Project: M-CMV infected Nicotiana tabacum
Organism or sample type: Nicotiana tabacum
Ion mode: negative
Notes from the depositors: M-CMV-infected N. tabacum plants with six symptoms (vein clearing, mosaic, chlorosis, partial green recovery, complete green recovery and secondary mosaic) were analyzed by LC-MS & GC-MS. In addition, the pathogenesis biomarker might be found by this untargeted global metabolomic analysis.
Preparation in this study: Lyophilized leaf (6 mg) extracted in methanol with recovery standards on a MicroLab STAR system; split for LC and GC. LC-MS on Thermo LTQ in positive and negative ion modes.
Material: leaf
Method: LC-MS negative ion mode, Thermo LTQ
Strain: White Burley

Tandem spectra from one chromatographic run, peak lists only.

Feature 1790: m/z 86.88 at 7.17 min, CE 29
tall (> 30 %): [86.78]
short (≤ 10 %): [85.80]

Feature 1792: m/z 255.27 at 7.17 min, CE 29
tall (> 30 %): [255.30 237.28]
medium (10–30 %): [246.31 245.37 236.66 234.12 230.73 228.13 211.10]
short (≤ 10 %): [242.95 241.85 238.20 231.99 228.78 227.13 226.27 212.06 209.14 202.02 197.13 194.93 191.99 191.16 182.94 181.21 121.05]

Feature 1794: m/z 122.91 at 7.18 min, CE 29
tall (> 30 %): [122.91]
short (≤ 10 %): [105.63 104.72 104.08 94.93 77.94 61.86 59.91]

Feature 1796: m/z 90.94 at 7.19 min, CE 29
tall (> 30 %): [90.75]
short (≤ 10 %): [71.92 58.93]

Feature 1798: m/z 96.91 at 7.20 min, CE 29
tall (> 30 %): [96.66]
short (≤ 10 %): [52.76]

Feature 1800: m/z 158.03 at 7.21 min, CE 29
tall (> 30 %): [158.05]
short (≤ 10 %): [140.13 138.89 129.95 129.08 112.88 110.97 96.89]

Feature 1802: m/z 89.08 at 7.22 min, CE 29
tall (> 30 %): [88.72]
short (≤ 10 %): [75.10 70.89 60.99]

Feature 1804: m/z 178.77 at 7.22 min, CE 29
tall (> 30 %): [134.69]
medium (10–30 %): [160.82]
short (≤ 10 %): [178.83 159.01 150.96 150.02 148.60 142.82 136.88 129.96 120.52 118.79 88.92 86.86]

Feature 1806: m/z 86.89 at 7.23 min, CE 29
tall (> 30 %): [86.74]
medium (10–30 %): [85.96]

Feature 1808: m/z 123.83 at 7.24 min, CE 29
tall (> 30 %): [79.63 61.78]
medium (10–30 %): [123.83]
short (≤ 10 %): [105.90 104.70 104.01 77.26 59.75]

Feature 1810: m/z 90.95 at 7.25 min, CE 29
tall (> 30 %): [90.83]
short (≤ 10 %): [88.98 71.89 70.92]

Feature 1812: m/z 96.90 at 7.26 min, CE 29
tall (> 30 %): [96.69]
short (≤ 10 %): [52.60]

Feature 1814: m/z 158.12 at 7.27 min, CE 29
tall (> 30 %): [158.07]
short (≤ 10 %): [140.99 139.95 138.97 128.98 112.87 96.82]

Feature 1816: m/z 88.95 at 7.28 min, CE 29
tall (> 30 %): [88.80]
short (≤ 10 %): [87.98]

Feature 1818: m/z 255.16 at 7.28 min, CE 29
tall (> 30 %): [255.30]
medium (10–30 %): [237.23]
short (≤ 10 %): [246.87 245.64 241.15 238.21 236.55 234.13 232.85 226.97 223.07 219.24 212.04 210.88 198.16 192.16 183.02 180.17 167.19 165.66 165.05 163.98 151.01 137.06 122.71]

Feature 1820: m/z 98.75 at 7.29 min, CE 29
tall (> 30 %): [98.75]
short (≤ 10 %): [54.72]

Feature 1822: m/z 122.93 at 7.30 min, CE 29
tall (> 30 %): [122.74]
medium (10–30 %): [104.81 103.75]
short (≤ 10 %): [105.89 95.00 93.90 91.89 80.93 79.79 78.77 77.86 59.80 58.54]

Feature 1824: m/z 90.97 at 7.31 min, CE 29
tall (> 30 %): [90.76]
short (≤ 10 %): [89.01 75.89]

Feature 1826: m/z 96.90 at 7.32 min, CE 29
tall (> 30 %): [96.72]
short (≤ 10 %): [63.90 52.77]

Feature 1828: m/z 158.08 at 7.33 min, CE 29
tall (> 30 %): [158.01]
short (≤ 10 %): [140.92 139.87 138.89 114.01 112.84 112.06 110.91]

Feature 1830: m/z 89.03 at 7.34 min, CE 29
tall (> 30 %): [88.72]
short (≤ 10 %): [58.93]

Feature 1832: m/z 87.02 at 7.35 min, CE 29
tall (> 30 %): [86.83]
short (≤ 10 %): [85.97]

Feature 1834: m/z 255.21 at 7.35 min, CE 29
tall (> 30 %): [255.23 250.50]
medium (10–30 %): [242.92 237.04 233.98 231.96 210.96]
short (≤ 10 %): [246.40 242.05 240.94 237.82 230.71 229.94 227.10 212.52 209.12 194.18 193.13 191.96 178.59 154.96 153.08 148.70 107.85]

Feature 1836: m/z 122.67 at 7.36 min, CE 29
tall (> 30 %): [122.85]
medium (10–30 %): [77.77]
short (≤ 10 %): [104.91 103.74 93.81 92.78 59.88]

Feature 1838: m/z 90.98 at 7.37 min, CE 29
tall (> 30 %): [90.80]
short (≤ 10 %): [72.95 71.03]

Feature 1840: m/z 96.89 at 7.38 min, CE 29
tall (> 30 %): [96.77]
short (≤ 10 %): [62.90 52.69]

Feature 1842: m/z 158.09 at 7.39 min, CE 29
tall (> 30 %): [158.10]
short (≤ 10 %): [140.96 139.00 128.88 115.00 112.93 110.88 96.88]

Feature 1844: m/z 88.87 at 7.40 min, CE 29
tall (> 30 %): [88.82]
short (≤ 10 %): [58.92]

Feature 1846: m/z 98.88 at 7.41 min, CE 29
tall (> 30 %): [98.79]
short (≤ 10 %): [54.75]

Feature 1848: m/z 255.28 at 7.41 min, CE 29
tall (> 30 %): [255.32]
medium (10–30 %): [242.70 237.12 211.07]
short (≤ 10 %): [251.10 246.90 241.32 239.41 236.27 232.88 230.92 227.01 226.01 215.15 213.09 209.94 208.67 197.06 180.07 166.97 133.78]
